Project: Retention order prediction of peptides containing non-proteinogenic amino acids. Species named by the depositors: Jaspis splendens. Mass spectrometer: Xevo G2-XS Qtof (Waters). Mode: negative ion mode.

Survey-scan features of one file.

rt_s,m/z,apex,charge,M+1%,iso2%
747,201.855,5.0e2,-,-,-
747,184.866,5.2e2,-,-,-
747,144.929,4.4e2,-,-,-
747,201.864,3.4e2,-,-,-
747,115.927,3.3e2,-,-,-
747,184.858,4.1e2,1,23,-
749,102.932,3.3e2,-,-,-
749,99.933,2.7e2,-,-,-
749,638.159,2.5e2,-,-,-
749,326.181,2.2e2,-,-,-
749,116.934,5.3e2,-,-,-
749,713.169,2.7e2,-,-,-
749,201.853,4.6e2,-,-,-
749,202.859,2.3e2,-,-,-
750,199.854,4.2e2,-,-,-
750,184.863,4.3e2,-,-,-
750,228.855,3.2e2,-,-,-
750,339.198,3.0e2,-,-,-
750,637.149,4.9e2,-,-,-
750,145.924,2.3e2,-,-,-
751,112.988,3.5e2,-,-,-
751,115.915,3.2e2,-,-,-
751,101.930,4.4e2,-,-,-
751,713.182,3.9e2,-,-,-
751,202.854,4.1e2,-,-,-
751,228.856,4.0e2,-,-,-
751,182.986,3.1e2,-,-,-
751,98.941,2.6e2,-,-,-
751,102.931,3.0e2,-,-,-
752,115.926,3.8e2,-,-,-
752,925.237,3.1e2,-,-,-
752,112.989,2.6e2,-,-,-
752,182.991,2.9e2,-,-,-
752,485.286,2.9e2,-,-,-
752,199.850,4.8e2,-,-,-
752,98.938,3.1e2,-,-,-
752,638.161,2.2e2,-,-,-
752,713.187,3.8e2,-,-,-
752,925.219,2.4e2,-,-,-
753,199.860,2.9e2,-,-,-
753,98.945,2.4e2,-,-,-
753,637.145,4.0e2,1,40,-
753,714.191,3.1e2,-,-,-
753,339.200,5.6e2,-,-,-
753,326.187,3.8e2,-,-,-
753,184.868,2.4e2,-,-,-
753,713.174,4.2e2,-,-,-
753,201.863,5.7e2,-,-,-
753,112.989,3.6e2,-,-,-
753,485.291,2.5e2,-,-,-
753,228.863,2.2e2,-,-,-
754,184.860,3.4e2,-,-,-
754,99.935,2.4e2,-,-,-
754,145.919,2.5e2,-,-,-
754,326.182,2.7e2,-,-,-
754,102.935,3.5e2,-,-,-
754,326.195,2.9e2,-,-,-
754,228.850,2.2e2,-,-,-
754,925.224,2.3e2,-,-,-
754,637.159,4.6e2,-,-,-
754,145.927,2.2e2,-,-,-
754,713.204,2.8e2,-,-,-
755,637.146,3.1e2,-,-,-
755,112.984,3.8e2,-,-,-
755,184.869,3.5e2,-,-,-
755,228.847,2.2e2,-,-,-
755,714.186,2.5e2,-,-,-
755,485.274,2.4e2,-,-,-
756,112.990,2.9e2,-,-,-
756,184.866,4.3e2,-,-,-
756,326.195,3.5e2,-,-,-
756,182.989,3.5e2,-,-,-
756,117.930,2.4e2,-,-,-
756,98.940,3.6e2,-,-,-
756,216.851,2.2e2,-,-,-
756,116.934,4.6e2,-,-,-
757,713.177,4.4e2,-,-,-
757,485.285,2.4e2,-,-,-
757,99.920,2.5e2,-,-,-
757,102.932,3.1e2,-,-,-
757,98.936,3.7e2,-,-,-
757,199.863,2.6e2,-,-,-
758,228.853,3.8e2,-,-,-
758,199.846,4.2e2,-,-,-
758,326.189,3.6e2,-,-,-
758,199.852,4.9e2,-,-,-
758,112.986,3.2e2,-,-,-
758,383.710,3.1e2,-,-,-
758,117.925,3.0e2,-,-,-
758,182.986,2.3e2,-,-,-
758,339.195,5.0e2,-,-,-
758,185.860,2.2e2,-,-,-
758,202.865,2.2e2,-,-,-
759,99.931,4.3e2,-,-,-
759,228.849,2.6e2,-,-,-
759,637.164,2.8e2,-,-,-
759,102.933,3.5e2,-,-,-
759,184.874,3.5e2,-,-,-
759,199.847,4.1e2,-,-,-
759,383.706,3.9e2,-,-,-
759,297.151,2.5e2,-,-,-
759,311.166,2.2e2,-,-,-
759,112.982,2.9e2,-,-,-
759,228.859,2.6e2,-,-,-
760,102.929,3.5e2,-,-,-
760,383.709,3.8e2,-,-,-
760,198.865,5.2e2,-,-,-
760,98.936,3.5e2,-,-,-
760,117.926,3.1e2,-,-,-
760,925.226,2.4e2,-,-,-
760,182.993,2.7e2,-,-,-
761,98.940,3.1e2,-,-,-
761,713.169,2.2e2,-,-,-
761,201.867,4.9e2,-,-,-
761,284.788,3.3e2,-,-,-
761,216.860,2.5e2,-,-,-
761,637.149,3.9e2,-,-,-
761,326.190,3.8e2,-,-,-
761,144.917,3.0e2,-,-,-
761,182.984,2.3e2,-,-,-
761,202.859,3.2e2,-,-,-
762,198.870,3.8e2,-,-,-
762,485.273,2.3e2,-,-,-
762,198.862,3.9e2,-,-,-
762,326.180,2.3e2,-,-,-
762,117.933,2.3e2,-,-,-
762,713.185,3.2e2,-,-,-
762,311.166,3.0e2,1,23,-
762,637.162,2.9e2,-,-,-
762,297.150,2.6e2,-,-,-
762,228.860,2.3e2,-,-,-
762,145.929,2.3e2,-,-,-
762,384.706,2.6e2,-,-,-
762,102.936,2.5e2,-,-,-
762,265.145,2.4e2,-,-,-
762,202.854,3.2e2,-,-,-
762,485.288,2.5e2,-,-,-
762,182.990,2.3e2,-,-,-
763,112.988,4.5e2,-,-,-
763,185.862,2.6e2,-,-,-
763,713.175,2.5e2,-,-,-
763,145.926,2.4e2,-,-,-
763,182.986,2.3e2,-,-,-
763,99.929,4.8e2,-,-,-
763,98.938,4.5e2,-,-,-
763,112.984,3.3e2,-,-,-
763,297.155,3.1e2,-,-,-
764,144.936,2.6e2,-,-,-
764,199.847,5.2e2,-,-,-
764,637.158,4.4e2,-,-,-
764,925.229,2.3e2,-,-,-
764,297.150,3.1e2,-,-,-
764,383.703,2.7e2,-,-,-
764,199.855,3.9e2,-,-,-
764,112.990,3.0e2,-,-,-
764,311.165,4.2e2,-,-,-
764,340.205,2.4e2,-,-,-
764,235.931,2.2e2,-,-,-
764,326.196,2.9e2,-,-,-
765,216.858,2.7e2,-,-,-
765,98.942,3.0e2,-,-,-
765,228.860,3.2e2,-,-,-
765,202.854,2.3e2,-,-,-
765,102.933,3.3e2,-,-,-
765,637.149,3.1e2,1,46,-
765,637.160,2.8e2,-,-,-
765,184.863,5.3e2,-,-,-
765,99.932,2.4e2,-,-,-
765,383.719,2.3e2,-,-,-
766,198.863,4.1e2,-,-,-
766,485.285,2.5e2,-,-,-
766,485.278,2.1e2,-,-,-
766,112.985,3.4e2,-,-,-
766,117.927,4.2e2,-,-,-
766,383.710,5.3e2,-,-,-
766,311.170,3.9e2,-,-,-
766,713.176,3.5e2,-,-,-
766,198.866,2.5e2,-,-,-
767,202.859,2.2e2,-,-,-
767,182.987,2.6e2,-,-,-
767,98.936,3.1e2,-,-,-
767,145.927,2.5e2,-,-,-
767,485.282,2.2e2,-,-,-
767,327.182,5.5e2,-,-,-
767,185.925,3.7e2,-,-,-
767,141.935,3.5e2,-,-,-
767,362.874,5.7e2,1,29,-
767,143.952,5.0e2,-,-,-
767,457.793,4.3e2,1,37,-
767,475.802,3.9e2,-,-,-
767,142.943,3.6e2,-,-,-
767,390.861,3.2e2,1,37,-
767,187.954,5.5e2,-,-,-
767,436.811,4.2e2,-,-,-
767,143.948,3.9e2,-,-,-
767,186.929,3.4e2,-,-,-
767,115.930,2.7e2,-,-,-
767,261.877,5.3e2,-,-,-
767,300.869,5.1e2,-,-,-
767,345.851,3.5e2,-,-,-
767,85.946,2.4e2,-,-,-
767,145.930,2.2e2,-,-,-
767,351.867,5.0e2,-,-,-
767,418.790,4.2e2,-,-,-
767,427.786,3.0e2,-,-,-
767,566.738,2.8e2,-,-,-
768,270.860,4.1e2,-,-,-
768,316.880,4.0e2,-,-,-
768,148.935,3.2e2,-,-,-
768,529.715,3.0e2,-,-,-
768,335.796,2.4e2,-,-,-
768,416.804,2.2e2,-,-,-
768,219.878,4.0e2,-,-,-
768,573.724,3.3e2,-,-,-
768,173.892,2.7e2,-,-,-
768,132.923,2.3e2,-,-,-
768,438.796,2.3e2,-,-,-
768,317.866,2.3e2,-,-,-
768,316.870,5.0e2,-,-,-
768,210.869,2.8e2,-,-,-
768,101.953,2.8e2,-,-,-
768,339.861,2.4e2,-,-,-
768,148.918,4.4e2,-,-,-
768,488.779,4.3e2,-,-,-
768,425.792,4.3e2,-,-,-
768,174.869,4.2e2,-,-,-
768,298.863,3.5e2,-,-,-
768,566.722,3.3e2,-,-,-
768,307.852,3.3e2,-,-,-
768,101.944,2.5e2,-,-,-
768,568.716,2.5e2,-,-,-
768,455.783,2.2e2,-,-,-
768,488.799,5.1e2,-,-,-
768,217.885,3.6e2,-,-,-
768,146.940,3.1e2,-,-,-
768,337.856,3.1e2,-,-,-
768,263.862,2.8e2,-,-,-
768,638.704,2.8e2,-,-,-
768,254.858,2.8e2,-,-,-
768,130.966,2.3e2,-,-,-
768,416.785,2.2e2,-,-,-
768,322.889,4.1e2,-,-,-
768,261.870,3.4e2,-,-,-
768,164.882,2.7e2,-,-,-
768,427.794,2.5e2,-,-,-
768,488.786,5.2e2,-,-,-
768,297.147,3.5e2,-,-,-
768,176.856,3.3e2,-,-,-
768,564.707,2.2e2,-,-,-
769,174.862,5.2e2,-,-,-
769,162.884,4.6e2,-,-,-
769,206.868,3.5e2,-,-,-
769,338.862,2.3e2,-,-,-
769,341.857,2.2e2,-,-,-
769,343.857,2.5e2,-,-,-
769,189.932,2.3e2,-,-,-
769,254.865,2.2e2,-,-,-
769,250.869,5.1e2,-,-,-
769,146.937,3.9e2,-,-,-
769,174.859,5.3e2,-,-,-
769,176.861,3.0e2,-,-,-
769,104.931,5.6e2,-,-,-
769,316.875,2.7e2,-,-,-
769,148.923,3.8e2,-,-,-
769,300.868,2.7e2,-,-,-
769,100.939,2.6e2,-,-,-
769,145.935,4.3e2,-,-,-
769,100.930,2.6e2,-,-,-
769,252.860,3.0e2,-,-,-
770,146.919,4.0e2,-,-,-
770,206.871,3.8e2,-,-,-
770,174.866,3.6e2,-,-,-
770,104.925,3.3e2,-,-,-
770,146.931,3.9e2,-,-,-
770,342.870,2.7e2,-,-,-
770,101.936,2.4e2,-,-,-
770,362.879,3.2e2,-,-,-
770,340.851,3.1e2,-,-,-
770,305.863,4.0e2,-,-,-
770,252.863,2.2e2,-,-,-
770,342.855,3.1e2,-,-,-
770,190.927,2.8e2,-,-,-
770,344.875,2.3e2,-,-,-
770,309.855,2.2e2,-,-,-
770,129.933,2.7e2,-,-,-
770,145.929,2.7e2,-,-,-
771,104.927,2.2e2,-,-,-
771,117.930,2.6e2,-,-,-
771,157.927,3.2e2,-,-,-
771,102.930,4.2e2,-,-,-
771,425.791,2.5e2,-,-,-
771,129.937,4.5e2,-,-,-
771,344.859,3.8e2,-,-,-
771,307.859,2.6e2,-,-,-
772,146.944,5.8e2,-,-,-
772,390.866,2.7e2,-,-,-
772,102.936,5.3e2,-,-,-
772,129.932,2.6e2,-,-,-
772,129.942,2.7e2,-,-,-
772,231.926,2.9e2,-,-,-
773,270.866,2.5e2,-,-,-
773,231.929,3.4e2,-,-,-
773,344.864,5.3e2,-,-,-
773,102.936,4.2e2,-,-,-
773,344.855,4.4e2,-,-,-
774,129.937,4.3e2,-,-,-
774,345.869,4.1e2,-,-,-
774,157.930,3.6e2,-,-,-
774,336.857,2.8e2,-,-,-
774,143.951,2.6e2,-,-,-
774,206.972,2.2e2,-,-,-
774,141.934,2.8e2,-,-,-
774,144.945,2.2e2,-,-,-
774,157.925,2.4e2,-,-,-
774,102.931,2.3e2,-,-,-
774,231.933,5.2e2,-,-,-
774,390.870,4.5e2,-,-,-
774,303.866,4.4e2,-,-,-
774,344.869,4.2e2,-,-,-
775,218.862,3.4e2,-,-,-
775,231.927,4.0e2,-,-,-
775,200.852,2.5e2,-,-,-
776,99.924,2.6e2,-,-,-
776,274.791,3.4e2,-,-,-
776,115.920,2.3e2,-,-,-
776,316.772,4.6e2,-,-,-
776,172.864,3.8e2,-,-,-
776,101.935,3.2e2,-,-,-
776,144.923,4.1e2,-,-,-
776,172.860,3.7e2,-,-,-
776,174.865,3.5e2,-,-,-
776,285.791,2.4e2,-,-,-
776,317.779,2.4e2,-,-,-
776,218.860,2.4e2,-,-,-
776,270.800,2.2e2,-,-,-
776,118.928,3.7e2,-,-,-
776,214.860,3.4e2,-,-,-
776,169.875,2.8e2,-,-,-
776,290.779,2.4e2,-,-,-
776,490.630,2.2e2,-,-,-
777,114.935,5.0e2,-,-,-
777,115.920,2.4e2,-,-,-
777,287.772,2.3e2,-,-,-
777,173.864,2.6e2,-,-,-
777,201.856,2.2e2,-,-,-
777,213.865,4.1e2,-,-,-
777,273.787,3.4e2,-,-,-
777,316.772,5.2e2,-,-,-
777,199.850,5.9e2,-,-,-
777,200.853,4.6e2,-,-,-
777,102.945,3.8e2,-,-,-
777,287.779,3.7e2,-,-,-
777,257.859,2.6e2,-,-,-
777,146.939,4.5e2,-,-,-
778,172.865,4.8e2,-,-,-
778,372.710,3.1e2,-,-,-
778,169.875,2.2e2,-,-,-
778,169.871,2.9e2,-,-,-
778,157.932,2.7e2,-,-,-
778,316.776,4.5e2,-,-,-
778,303.860,2.6e2,-,-,-
778,173.872,2.5e2,-,-,-
778,167.863,2.1e2,-,-,-
778,214.858,3.2e2,-,-,-
778,273.792,2.4e2,-,-,-
778,129.937,3.5e2,-,-,-
778,144.918,2.2e2,-,-,-
778,114.931,4.1e2,-,-,-
779,187.941,5.8e2,-,-,-
779,200.855,3.9e2,-,-,-
779,174.870,2.3e2,-,-,-
779,144.924,3.0e2,-,-,-
780,145.928,2.2e2,-,-,-
780,213.867,2.2e2,-,-,-
780,146.935,5.1e2,-,-,-
780,157.930,2.8e2,-,-,-
780,216.851,4.6e2,-,-,-
780,100.931,3.8e2,-,-,-
781,303.864,2.5e2,-,-,-
781,190.930,2.7e2,-,-,-
781,217.862,2.2e2,-,-,-
781,172.860,2.2e2,-,-,-
782,307.857,2.3e2,-,-,-
782,217.857,3.1e2,-,-,-
782,190.929,2.4e2,-,-,-
782,333.786,2.9e2,-,-,-
783,187.940,3.8e2,1,23,-
783,231.929,3.0e2,-,-,-
783,235.922,2.3e2,-,-,-
783,102.955,2.2e2,-,-,-
783,172.866,2.8e2,-,-,-
783,303.859,2.4e2,-,-,-
783,218.868,2.3e2,-,-,-
783,303.872,2.3e2,-,-,-
784,307.848,2.2e2,-,-,-
784,263.868,3.7e2,-,-,-
784,187.943,4.4e2,-,-,-
784,116.936,2.7e2,-,-,-
784,216.857,2.8e2,-,-,-
784,101.935,2.3e2,-,-,-
